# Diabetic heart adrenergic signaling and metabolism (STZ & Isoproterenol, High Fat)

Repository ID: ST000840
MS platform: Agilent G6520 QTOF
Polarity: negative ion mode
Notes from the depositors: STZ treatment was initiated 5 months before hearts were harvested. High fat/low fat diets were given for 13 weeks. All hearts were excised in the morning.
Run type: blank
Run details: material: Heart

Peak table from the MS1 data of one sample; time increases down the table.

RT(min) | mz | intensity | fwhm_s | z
6.54 | 588.816 | 2.6e3 | 77 | -
6.54 | 600.844 | 1.7e3 | 32 | -
6.54 | 497.954 | 1.5e3 | 16 | -
6.56 | 147.988 | 3.5e3 | 48 | -
6.56 | 844.885 | 3.4e3 | 7 | -
6.56 | 199.058 | 3.4e3 | 11 | -
6.56 | 639.901 | 2.0e3 | 8 | -
6.56 | 924.574 | 2.0e3 | 28 | -
6.56 | 608.873 | 1.9e3 | 5 | -
6.56 | 722.849 | 1.8e3 | 9 | -
6.56 | 729.853 | 1.6e3 | 9 | -
6.58 | 776.784 | 1.7e3 | 18 | -
6.58 | 647.863 | 1.6e3 | 12 | -
6.58 | 870.793 | 1.6e3 | 9 | -
6.59 | 521.997 | 3.7e3 | 41 | -
6.59 | 376.891 | 3.0e3 | 111 | -
6.59 | 604.846 | 3.0e3 | 93 | -
6.59 | 463.958 | 2.1e3 | 40 | -
6.59 | 428.917 | 2.1e3 | 41 | -
6.59 | 790.523 | 2.1e3 | 5 | -
6.59 | 592.910 | 2.1e3 | 13 | -
6.59 | 698.869 | 1.8e3 | 12 | -
6.59 | 807.929 | 1.6e3 | 15 | -
6.59 | 939.403 | 1.4e3 | 15 | -
6.59 | 472.000 | 1.4e3 | 37 | -
6.61 | 550.926 | 6.2e3 | 37 | -
6.61 | 762.904 | 5.7e3 | 8 | -
6.61 | 315.987 | 2.7e3 | 53 | -
6.61 | 210.027 | 2.3e3 | 35 | -
6.61 | 538.026 | 2.0e3 | 30 | -
6.61 | 682.848 | 1.7e3 | 38 | -
6.61 | 623.885 | 1.6e3 | 11 | -
6.61 | 836.813 | 1.5e3 | 8 | -
6.63 | 439.996 | 4.8e3 | 39 | -
6.63 | 181.056 | 3.4e3 | 45 | -
6.63 | 397.987 | 2.9e3 | 55 | -
6.63 | 882.745 | 2.0e3 | 15 | -
6.63 | 1022.733 | 1.7e3 | 9 | -
6.63 | 922.756 | 1.5e3 | 10 | -
6.63 | 503.945 | 1.5e3 | 16 | -
6.64 | 357.995 | 4.8e3 | 56 | -
6.64 | 639.910 | 2.8e3 | 6 | -
6.64 | 710.824 | 2.6e3 | 16 | -
6.64 | 285.083 | 2.5e3 | 22 | -
6.64 | 552.915 | 2.4e3 | 11 | -
6.64 | 252.035 | 1.9e3 | 28 | -
6.64 | 667.937 | 1.8e3 | 27 | -
6.64 | 774.864 | 1.7e3 | 11 | -
6.64 | 779.452 | 1.7e3 | 73 | -
6.64 | 788.828 | 1.5e3 | 5 | -
6.66 | 88.035 | 4.9e3 | 44 | -
6.66 | 561.986 | 3.4e3 | 44 | -
6.66 | 199.059 | 3.4e3 | 32 | -
6.66 | 585.943 | 2.0e3 | 32 | -
6.66 | 616.874 | 2.0e3 | 8 | -
6.66 | 730.854 | 1.7e3 | 7 | -
6.66 | 242.068 | 1.5e3 | 16 | -
6.68 | 498.035 | 2.2e3 | 42 | -
6.68 | 435.935 | 2.2e3 | 93 | -
6.68 | 790.538 | 1.9e3 | 12 | -
6.68 | 522.845 | 1.8e3 | 73 | -
6.68 | 569.911 | 1.8e3 | 27 | -
6.68 | 764.839 | 1.8e3 | 8 | -
6.68 | 700.881 | 1.6e3 | 6 | -
6.68 | 620.829 | 1.6e3 | 8 | -
6.68 | 928.794 | 1.5e3 | 7 | -
6.68 | 933.802 | 1.5e3 | 6 | -
6.68 | 921.819 | 1.4e3 | 12 | -
6.68 | 769.846 | 1.4e3 | 8 | -
6.69 | 670.818 | 2.9e3 | 109 | -
6.69 | 820.963 | 2.8e3 | 7 | -
6.69 | 545.955 | 2.5e3 | 24 | -
6.69 | 792.810 | 2.5e3 | 13 | -
6.69 | 804.843 | 2.0e3 | 7 | -
6.69 | 685.951 | 1.8e3 | 5 | -
6.69 | 580.034 | 1.6e3 | 10 | -
6.71 | 844.898 | 5.0e3 | 7 | -
6.71 | 950.850 | 3.1e3 | 12 | -
6.71 | 479.987 | 3.0e3 | 44 | -
6.71 | 657.947 | 2.5e3 | 6 | -
6.71 | 211.062 | 1.9e3 | 29 | -
6.71 | 698.880 | 1.8e3 | 7 | -
6.71 | 818.835 | 1.7e3 | 11 | -
6.73 | 334.035 | 3.1e3 | 47 | -
6.73 | 456.026 | 2.8e3 | 43 | -
6.73 | 643.982 | 2.8e3 | 29 | -
6.73 | 738.481 | 2.7e3 | 29 | -
6.73 | 904.818 | 1.8e3 | 14 | -
6.73 | 910.795 | 1.6e3 | 7 | -
6.73 | 757.858 | 1.6e3 | 10 | -
6.73 | 177.027 | 1.6e3 | 8 | -
6.73 | 248.972 | 1.5e3 | 11 | -
6.73 | 314.955 | 1.5e3 | 15 | -
6.73 | 964.737 | 1.5e3 | 17 | -
6.74 | 634.899 | 1.9e3 | 20 | -
6.74 | 610.899 | 1.8e3 | 17 | -
6.74 | 791.910 | 1.7e3 | 14 | -
6.74 | 389.013 | 1.6e3 | 10 | -
6.74 | 676.878 | 1.5e3 | 7 | -
6.74 | 934.780 | 1.5e3 | 17 | -
6.74 | 824.547 | 1.4e3 | 7 | -
6.76 | 738.941 | 6.1e3 | 10 | -
6.76 | 374.026 | 4.0e3 | 48 | -
6.76 | 603.990 | 3.2e3 | 21 | -
6.76 | 803.881 | 1.9e3 | 11 | -
6.76 | 315.989 | 1.8e3 | 10 | -
6.76 | 608.884 | 1.6e3 | 6 | -
6.78 | 416.036 | 3.5e3 | 42 | -
6.78 | 874.804 | 2.3e3 | 19 | -
6.78 | 366.038 | 2.3e3 | 72 | -
6.78 | 448.039 | 1.9e3 | 51 | -
6.78 | 697.934 | 1.9e3 | 9 | -
6.78 | 630.897 | 1.9e3 | 17 | -
6.78 | 436.942 | 1.6e3 | 13 | -
6.78 | 1033.778 | 1.5e3 | 11 | -
6.79 | 820.922 | 3.6e3 | 5 | -
6.79 | 465.120 | 3.3e3 | 34 | -
6.79 | 615.960 | 3.1e3 | 11 | -
6.79 | 482.853 | 2.6e3 | 98 | -
6.79 | 710.844 | 2.2e3 | 38 | -
6.79 | 634.012 | 2.0e3 | 6 | -
6.79 | 658.882 | 2.0e3 | 28 | -
6.79 | 729.866 | 1.9e3 | 14 | -
6.79 | 600.214 | 1.8e3 | 32 | -
6.79 | 794.859 | 1.7e3 | 9 | -
6.79 | 945.794 | 1.6e3 | 14 | -
6.79 | 654.878 | 1.5e3 | 8 | -
6.79 | 664.867 | 1.5e3 | 8 | -
6.81 | 99.000 | 4.7e3 | 137 | -
6.81 | 133.043 | 2.0e3 | 22 | -
6.81 | 815.876 | 2.0e3 | 23 | -
6.81 | 685.967 | 1.8e3 | 11 | -
6.81 | 596.863 | 1.7e3 | 65 | -
6.81 | 682.937 | 1.4e3 | 16 | -
6.81 | 983.961 | 1.4e3 | 19 | -
6.83 | 392.921 | 5.6e3 | 108 | -
6.83 | 406.142 | 3.6e3 | 55 | -
6.83 | 627.942 | 3.2e3 | 19 | -
6.83 | 789.583 | 3.0e3 | 78 | -
6.83 | 552.921 | 2.4e3 | 13 | -
6.83 | 1006.566 | 1.8e3 | 34 | -
6.83 | 1003.804 | 1.6e3 | 11 | -
6.83 | 1057.765 | 1.5e3 | 16 | -
6.83 | 782.867 | 1.5e3 | 12 | -
6.84 | 599.212 | 3.0e3 | 65 | -
6.84 | 552.010 | 2.9e3 | 14 | -
6.84 | 421.210 | 2.2e3 | 71 | -
6.84 | 668.914 | 2.0e3 | 9 | -
6.84 | 712.880 | 1.8e3 | 11 | -
6.84 | 746.856 | 1.7e3 | 19 | -
6.84 | 314.955 | 1.6e3 | 4 | -
6.84 | 912.811 | 1.6e3 | 8 | -
6.84 | 992.790 | 1.5e3 | 10 | -
6.84 | 690.917 | 1.5e3 | 16 | -
6.84 | 725.942 | 1.5e3 | 10 | -
6.84 | 775.853 | 1.4e3 | 9 | -
6.86 | 999.817 | 1.6e3 | 12 | -
6.88 | 498.882 | 3.3e3 | 93 | -
6.88 | 924.563 | 3.0e3 | 51 | -
6.88 | 659.902 | 2.5e3 | 14 | -
6.88 | 510.000 | 2.4e3 | 16 | -
6.88 | 1032.836 | 2.4e3 | 16 | -
6.88 | 289.047 | 2.3e3 | 17 | -
6.88 | 886.831 | 1.8e3 | 15 | -
6.88 | 840.804 | 1.6e3 | 15 | -
6.89 | 458.891 | 5.0e3 | 109 | -
6.89 | 651.901 | 3.2e3 | 36 | -
6.89 | 1056.809 | 2.4e3 | 12 | -
6.89 | 211.064 | 1.9e3 | 8 | -
6.89 | 940.763 | 1.8e3 | 22 | -
6.89 | 951.844 | 1.8e3 | 9 | -
6.89 | 137.017 | 1.5e3 | 18 | -
6.89 | 1016.775 | 1.5e3 | 12 | -
6.89 | 1028.747 | 1.5e3 | 6 | -
6.89 | 1133.734 | 1.5e3 | 11 | -
6.89 | 975.798 | 1.4e3 | 10 | -
6.91 | 247.973 | 3.4e3 | 106 | -
6.91 | 998.806 | 3.2e3 | 7 | -
6.91 | 902.900 | 2.5e3 | 16 | -
6.91 | 1015.805 | 1.7e3 | 13 | -
6.91 | 878.860 | 1.6e3 | 12 | -
6.91 | 776.789 | 1.6e3 | 35 | -
6.91 | 691.916 | 1.5e3 | 29 | -
6.91 | 702.841 | 1.5e3 | 12 | -
6.93 | 686.846 | 4.5e3 | 92 | -
6.93 | 1032.854 | 2.5e3 | 5 | -
6.93 | 1022.764 | 2.2e3 | 30 | -
6.93 | 760.858 | 2.2e3 | 48 | -
6.93 | 858.783 | 2.0e3 | 39 | -
6.93 | 618.911 | 1.9e3 | 20 | -
6.93 | 845.555 | 1.9e3 | 43 | -
6.93 | 193.045 | 1.8e3 | 32 | -
6.93 | 866.818 | 1.7e3 | 28 | -
6.93 | 941.819 | 1.6e3 | 11 | -
6.93 | 1030.766 | 1.5e3 | 14 | -
6.94 | 580.883 | 5.6e3 | 95 | -
6.94 | 346.005 | 4.4e3 | 131 | -
6.94 | 796.889 | 2.1e3 | 17 | -
6.94 | 518.942 | 2.0e3 | 72 | -
6.94 | 925.567 | 2.0e3 | 47 | -
